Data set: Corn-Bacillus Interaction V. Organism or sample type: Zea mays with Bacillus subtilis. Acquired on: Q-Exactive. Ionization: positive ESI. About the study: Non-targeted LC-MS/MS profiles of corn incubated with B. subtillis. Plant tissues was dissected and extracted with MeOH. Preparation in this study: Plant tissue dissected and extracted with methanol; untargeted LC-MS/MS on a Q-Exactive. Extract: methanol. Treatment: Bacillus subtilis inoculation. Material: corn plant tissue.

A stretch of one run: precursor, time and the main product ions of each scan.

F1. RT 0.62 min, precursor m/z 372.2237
103.076	5
135.044	8
138.055	4
145.029	8
163.039	100
164.043	8
165.113	12
166.050	13

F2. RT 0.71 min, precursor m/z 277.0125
84.960	35
140.986	33
158.997	100
177.007	25
186.991	98
205.002	55
230.981	87
233.023	34
248.992	38
253.997	34

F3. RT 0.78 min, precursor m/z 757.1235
226.006	37
240.018	39
247.986	27
256.013	50
258.029	27
265.997	49
268.013	28
280.013	100
298.023	62
457.020	38

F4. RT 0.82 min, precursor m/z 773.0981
195.969	100
225.980	72
234.990	87
235.965	47
241.975	63
252.967	94
253.974	63
277.974	82
295.986	52
413.005	66

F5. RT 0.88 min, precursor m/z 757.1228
226.003	42
240.018	50
244.013	28
256.013	62
258.029	29
265.997	60
268.013	30
280.013	100
298.023	57
457.019	45

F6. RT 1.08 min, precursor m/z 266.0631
84.960	13
147.044	77
163.041	28
166.088	23
177.057	29
204.102	100
205.108	21
219.021	22
220.910	22
244.888	15

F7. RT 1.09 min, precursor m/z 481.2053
140.069	9
163.041	12
277.129	55
278.137	6
302.124	22
319.151	100
320.159	20
436.187	5
481.204	26

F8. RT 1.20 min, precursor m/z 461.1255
104.974	5
140.069	11
179.034	26
185.044	10
207.017	6
211.061	28
264.090	12
285.007	9
303.019	6
461.128	100

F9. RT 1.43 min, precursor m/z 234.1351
84.961	23
88.022	5
136.064	100
177.058	21
179.110	16
210.954	22
228.966	13

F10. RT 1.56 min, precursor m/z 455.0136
163.039	72
218.999	14
236.985	6
237.007	100
238.012	10
255.017	98
256.025	12
273.028	67
274.035	6
321.031	6

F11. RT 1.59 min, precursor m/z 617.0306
131.003	19
150.992	35
158.999	21
163.039	100
177.007	23
221.000	24
237.007	66
255.017	30
264.991	30
454.998	65

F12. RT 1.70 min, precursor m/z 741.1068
151.979	61
207.969	51
209.985	75
225.980	82
234.990	64
236.972	63
237.980	58
261.980	47
397.009	100
398.013	60
